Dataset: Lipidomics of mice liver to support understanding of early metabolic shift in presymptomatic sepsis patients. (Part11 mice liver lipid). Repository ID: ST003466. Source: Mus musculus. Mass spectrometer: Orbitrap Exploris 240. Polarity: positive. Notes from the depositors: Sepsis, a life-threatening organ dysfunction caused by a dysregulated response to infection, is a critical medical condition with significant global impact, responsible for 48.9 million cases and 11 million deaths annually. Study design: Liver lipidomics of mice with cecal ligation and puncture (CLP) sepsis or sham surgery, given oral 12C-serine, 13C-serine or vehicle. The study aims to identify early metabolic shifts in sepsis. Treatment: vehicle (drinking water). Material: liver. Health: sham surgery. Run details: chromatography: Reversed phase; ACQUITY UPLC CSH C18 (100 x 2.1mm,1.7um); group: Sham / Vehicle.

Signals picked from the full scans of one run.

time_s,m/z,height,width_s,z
122,560.416,4.9e5,2,-
123,603.383,3.3e5,4,-
124,285.221,7.4e5,5,1
124,350.892,2.1e5,7,-
125,282.905,3.1e5,5,-
125,214.918,3.0e5,6,-
125,508.340,2.9e5,5,-
125,267.211,2.0e5,5,-
125,597.116,1.7e5,3,1
125,615.143,1.7e5,7,-
128,741.640,3.9e5,7,-
128,729.624,2.8e5,6,1
128,467.199,1.8e5,8,-
128,468.407,1.8e5,4,-
129,473.195,2.4e5,6,-
129,678.471,2.2e5,5,1
129,483.226,1.0e6,5,1
129,401.247,4.4e5,5,1
129,700.456,3.1e5,5,1
129,236.168,2.8e5,7,-
129,496.340,2.7e5,5,1
129,870.549,2.2e5,5,1
129,331.248,2.2e5,6,-
129,658.408,2.1e5,5,1
129,726.471,2.0e5,4,1
129,729.486,2.0e5,3,-
130,313.274,1.4e6,4,1
130,713.511,1.4e6,3,1
130,685.520,1.2e6,4,1
130,331.284,9.0e5,4,1
130,735.485,8.9e5,4,1
130,797.476,7.6e5,4,1
130,683.543,7.2e5,3,1
130,515.396,6.8e5,3,2
130,499.189,6.2e5,5,1
130,706.507,5.0e5,5,-
130,371.240,4.6e5,6,1
130,769.472,4.5e5,3,1
130,399.259,4.3e5,5,1
130,729.536,4.1e5,3,1
130,791.453,3.6e5,5,1
130,875.472,3.6e5,4,1
130,762.504,3.3e5,4,1
130,650.439,3.1e5,5,1
130,369.240,3.0e5,5,1
130,712.515,2.9e5,3,-
130,437.219,2.5e5,5,1
130,669.548,2.4e5,4,1
130,819.458,2.4e5,4,1
130,749.508,2.1e5,3,-
130,813.501,2.0e5,3,1
131,690.472,8.7e5,5,1
131,714.472,4.2e5,5,1
131,538.387,3.7e5,5,-
131,447.100,3.4e5,4,1
131,712.590,3.3e5,4,-
131,567.177,2.8e5,5,1
131,651.536,2.7e5,4,-
131,545.195,2.7e5,5,-
131,815.477,2.6e5,4,-
131,801.433,2.1e5,4,1
131,515.162,2.0e5,5,-
131,728.623,5.6e5,6,-
131,694.465,1.8e5,4,1
132,742.637,1.7e6,7,1
132,713.611,6.7e5,6,-
132,741.458,1.9e5,3,-
133,673.471,2.3e5,3,-
133,597.116,1.8e5,4,1
133,408.308,1.8e5,5,1
133,431.384,5.5e5,3,1
133,228.196,3.2e5,4,-
133,459.416,2.6e5,3,1
133,411.182,2.2e5,3,-
134,355.070,1.3e6,4,1
134,476.217,6.6e5,4,1
134,448.185,3.5e5,4,1
134,617.398,1.2e6,5,1
134,575.387,2.9e5,4,1
134,484.417,1.9e5,3,-
135,718.172,2.3e5,4,1
136,568.155,3.7e5,5,1
136,690.141,3.0e5,5,1
136,540.124,6.5e5,5,1
136,523.097,4.9e5,5,1
138,538.387,8.4e5,5,1
139,725.278,3.4e5,3,1
140,424.415,4.0e5,4,1
141,519.139,4.7e5,5,1
141,463.131,2.6e5,5,1
141,480.157,2.1e5,4,1
141,704.191,1.7e5,5,1
142,587.388,1.0e6,5,1
142,214.918,3.2e5,40,-
142,371.240,3.0e5,4,1
142,466.426,2.5e5,4,1
142,387.182,2.4e5,4,1
142,236.168,2.2e5,5,-
142,394.217,1.7e5,3,-
143,517.140,2.0e5,5,1
143,449.152,1.8e5,3,-
144,643.414,2.0e6,8,1
144,690.141,2.8e5,3,1
144,659.409,1.8e5,5,1
144,447.099,5.5e5,5,1
145,429.089,1.2e6,4,1
145,582.208,1.0e6,4,1
145,431.384,3.5e5,4,1
145,617.399,3.1e5,4,1
145,228.196,2.2e5,4,1
145,496.340,2.1e5,5,1
145,575.105,2.0e5,4,1
145,459.416,2.0e5,4,1
146,559.132,2.5e5,4,1
148,484.436,3.3e5,4,1
148,601.404,8.9e5,4,1
148,678.470,2.3e5,8,1
150,282.905,3.1e5,40,1
151,421.195,2.3e5,4,1
154,547.403,3.7e5,4,1
154,474.313,2.6e5,4,1
154,519.371,1.8e5,5,1
155,469.081,8.1e5,4,1
155,447.099,7.0e5,5,1
155,429.089,4.4e5,5,1
155,464.126,3.7e5,4,1
155,485.055,2.3e5,4,1
158,410.399,7.1e5,3,1
160,328.321,2.3e5,4,1
163,530.376,2.1e5,4,1
167,421.195,1.7e5,4,1
167,552.403,4.2e5,5,1
167,455.334,1.9e5,5,1
169,343.263,2.9e5,4,1
174,429.089,1.7e6,4,-
175,225.043,2.1e6,3,-
175,655.205,1.9e6,5,-
175,643.210,1.6e6,5,-
175,644.209,1.2e6,5,-
175,227.450,1.2e6,5,-
175,224.128,1.2e6,332,-
175,268.978,1.2e6,5,-
175,684.258,2.1e6,5,1
175,299.061,1.6e6,3,-
175,297.083,1.3e6,5,-
175,207.033,6.3e5,3,-
176,642.210,1.9e6,5,-
179,312.363,3.7e5,5,-
180,747.592,7.5e5,3,1
180,443.268,6.0e5,4,1
180,770.667,2.4e5,2,-
180,350.254,2.2e5,17,-
180,511.255,2.0e5,3,-
181,763.567,2.4e5,3,-
181,288.922,2.1e5,10,-
181,588.418,7.8e5,4,1
181,515.329,7.2e5,3,1
181,371.240,4.6e5,5,1
181,560.386,3.7e5,4,1
181,214.918,3.7e5,9,-
181,282.905,3.2e5,9,-
181,236.168,2.4e5,5,-
182,614.141,5.6e5,5,1
185,688.162,2.0e5,6,1
186,319.263,6.9e5,4,1
187,501.227,2.7e5,7,1
187,764.159,2.5e5,4,1
187,664.551,2.2e5,3,-
187,511.257,1.1e6,5,1
187,591.462,5.7e5,4,1
187,429.279,4.4e5,6,1
187,613.444,3.5e5,5,1
187,848.516,2.3e5,12,1
187,465.249,2.0e5,5,-
187,370.368,1.9e5,4,-
188,769.574,1.5e6,3,1
188,746.595,1.4e6,5,-
188,791.547,1.0e6,3,1
188,427.290,4.4e5,5,1
188,768.579,4.0e5,3,-
188,786.602,3.2e5,3,1
188,718.501,3.2e5,4,-
188,785.548,2.6e5,4,1
188,931.533,2.3e5,4,1
188,870.553,2.2e5,6,-
188,461.241,1.7e5,3,-
189,763.565,1.7e6,5,1
189,359.316,1.5e6,5,1
189,341.305,1.4e6,5,1
189,741.582,1.3e6,4,1
189,397.272,8.1e5,4,1
189,853.539,7.0e5,4,1
189,770.535,6.9e5,3,1
189,557.443,6.4e5,5,2
189,371.240,6.0e5,6,1
189,780.517,5.4e5,5,1
189,818.566,4.0e5,3,1
189,785.599,3.8e5,3,-
189,762.570,3.5e5,4,-
189,825.534,3.0e5,4,1
189,768.651,2.8e5,4,-
189,376.342,2.6e5,4,-
189,627.423,2.5e5,5,1
189,840.575,2.4e5,4,1
189,869.563,2.3e5,4,-
189,629.440,2.2e5,5,1
189,1037.827,2.2e5,3,1
189,607.457,2.2e5,5,-
189,654.332,2.1e5,5,1
189,638.463,2.0e5,5,1
189,484.384,1.9e5,39,-
189,605.396,1.9e5,3,-
189,788.543,1.9e5,5,1
189,304.300,1.9e5,44,-
189,790.556,1.8e5,5,-
189,846.550,2.9e5,4,1
189,331.248,2.8e5,5,-
189,236.168,2.8e5,7,-
189,838.561,2.4e5,5,1
189,875.520,2.3e5,5,-
189,643.419,2.3e5,5,1
189,847.513,2.2e5,5,-
189,650.439,2.1e5,5,1
189,408.323,1.7e5,3,-
190,770.668,1.8e6,6,1
190,784.684,5.4e5,6,1
190,527.220,3.4e5,7,-
190,579.244,2.1e5,6,-
190,595.208,1.9e5,7,-
191,798.699,1.7e6,6,1
191,424.342,6.1e5,3,1
191,769.672,4.2e5,6,-
191,797.702,3.3e5,6,-
191,429.298,2.0e5,3,1
191,645.432,1.9e5,8,1
191,480.405,9.7e5,3,1
191,452.373,4.9e5,3,1
192,593.158,4.4e5,5,-
192,642.174,2.4e5,4,-
192,716.401,2.3e5,4,1
192,772.463,2.2e5,5,1
193,550.235,1.9e6,3,1
193,429.089,8.4e5,3,1
193,505.178,4.8e5,3,-
193,449.115,3.8e5,3,-
193,564.251,2.2e5,5,1
193,760.463,1.7e5,32,-
194,506.178,2.8e5,3,-
194,438.379,2.3e5,44,-
194,507.175,1.8e5,3,-
195,413.266,3.1e5,3,1
195,391.284,3.1e5,4,1
195,464.374,2.8e5,4,1
195,221.111,2.6e5,3,-
195,814.559,2.1e5,12,-
195,436.342,2.0e5,4,1
195,582.207,1.4e6,4,1
195,537.148,2.3e5,4,-
195,452.394,1.7e5,43,1
195,540.447,1.7e5,38,1
196,519.139,1.8e6,4,1
196,559.131,9.7e5,3,1
196,575.105,7.2e5,3,1
196,503.108,6.8e5,5,1
196,447.099,6.2e5,4,1
196,596.223,4.7e5,5,1
196,415.037,2.0e5,4,1
196,570.457,1.9e5,44,-
196,568.192,5.5e5,3,1
196,524.131,3.6e5,3,1
196,778.211,3.5e5,4,1
196,507.103,2.6e5,3,1
197,656.226,9.0e5,4,1
197,611.168,6.9e5,3,1
197,521.118,6.0e5,4,1
197,633.150,2.6e5,4,1
197,482.405,2.5e5,44,-
197,649.124,2.4e5,4,1
198,214.918,2.4e5,32,-
199,444.405,1.8e6,4,1
199,416.374,1.8e6,4,1
199,259.190,1.4e6,3,1
199,409.272,8.3e5,4,1
199,430.389,7.1e5,4,1
199,241.180,2.6e5,3,-
199,388.342,2.4e5,3,-
199,295.263,1.8e5,3,-
200,593.158,2.9e5,4,-
200,594.158,1.9e5,4,-
201,588.447,5.4e5,3,1
201,593.403,3.5e5,3,1
202,644.511,2.1e5,3,1
203,452.446,2.7e5,3,1
203,778.211,1.8e5,5,1
204,340.284,2.0e5,4,2
206,297.082,7.0e5,4,-
206,431.068,5.7e5,4,1
206,355.070,4.3e5,5,1
206,670.242,3.9e5,4,1
206,633.148,3.7e5,4,1
206,299.062,3.2e5,4,1
206,506.209,2.3e5,4,1
206,429.089,2.2e5,4,1
206,461.151,1.7e5,3,-
206,656.226,1.7e6,3,1
206,593.158,7.3e5,3,1
206,521.118,5.6e5,3,1
206,684.257,3.1e5,4,1
206,649.124,3.1e5,4,1
206,288.922,2.8e5,31,-
206,611.167,2.5e5,4,-
206,612.167,1.9e5,3,1
206,878.610,1.8e5,4,1
207,538.145,1.3e6,4,1
207,630.173,4.2e5,3,-
207,659.204,3.5e5,3,-
207,660.201,3.2e5,3,1
207,631.173,2.8e5,3,-
207,788.551,2.7e5,3,1
207,632.169,2.4e5,3,-
207,635.127,1.8e5,4,-
208,490.426,2.3e5,6,1
210,512.468,2.3e5,4,1
212,655.451,3.0e5,4,1
212,546.407,9.0e5,3,1
212,473.318,5.9e5,3,1
212,518.375,2.9e5,3,1
213,368.425,4.0e5,7,1
213,584.451,3.2e5,4,1
214,299.062,7.2e5,5,1
214,580.192,5.2e5,3,1
214,223.064,3.7e5,5,-
214,297.082,3.4e5,6,1
214,555.362,3.4e5,7,1
214,503.107,2.7e5,3,1
214,559.074,2.7e5,4,1
214,840.127,1.7e5,3,-
214,720.540,1.7e5,15,3
214,281.052,1.9e5,5,-
216,645.434,4.5e5,4,1
216,640.479,3.8e5,4,1
216,350.892,2.3e5,31,-
216,668.510,2.1e5,4,-
216,696.541,1.8e5,5,1
216,478.178,5.4e5,4,1
216,355.070,4.9e5,4,1
216,372.101,2.7e5,5,-
216,373.098,1.7e5,4,-
218,723.588,2.0e6,4,1
218,362.298,1.2e6,4,2
218,822.564,1.8e5,9,-
219,562.402,3.2e5,4,1
219,489.313,2.2e5,3,1
220,839.563,4.3e5,5,1
220,459.302,2.1e6,4,1
220,476.329,2.1e6,4,1
220,518.376,8.9e5,4,1
220,481.284,6.3e5,3,1
220,407.316,4.0e5,3,-
220,497.258,3.1e5,3,-
220,480.406,2.3e5,3,-
221,560.423,2.3e5,3,-
221,502.345,2.1e5,3,-
222,790.559,1.6e6,10,-
223,747.221,1.0e6,4,-
224,716.229,2.0e6,5,-
224,717.230,1.6e6,4,1
224,225.043,1.4e6,4,-
224,359.029,1.2e6,5,-
224,519.139,9.6e5,4,-
224,430.090,1.4e6,4,-
224,227.448,8.2e5,5,-
225,463.131,2.1e6,4,1
225,729.226,1.9e6,5,-
226,633.151,1.6e6,4,1
226,649.124,9.4e5,3,-
227,521.118,6.8e5,3,-
228,645.434,5.7e5,5,-
228,696.541,5.0e5,6,-
228,791.562,7.4e5,5,-
228,640.478,5.7e5,7,-
228,740.221,2.2e5,7,3
228,573.451,1.9e5,6,-
228,496.421,1.8e5,6,-
229,572.422,7.4e5,5,1
229,354.409,4.8e5,4,1
229,668.510,4.1e5,6,-
229,796.511,3.3e5,3,1
229,816.572,2.9e5,5,1
229,556.443,2.0e5,4,-
230,499.334,3.6e5,5,-
230,368.425,2.0e5,54,-
230,814.559,6.7e5,5,1
232,838.559,5.0e5,8,-
233,774.564,3.1e5,5,1
234,340.394,9.3e5,5,1
234,675.677,2.5e5,3,1
235,860.544,6.5e5,5,1
235,360.324,2.7e5,4,1
236,624.520,4.7e5,4,1
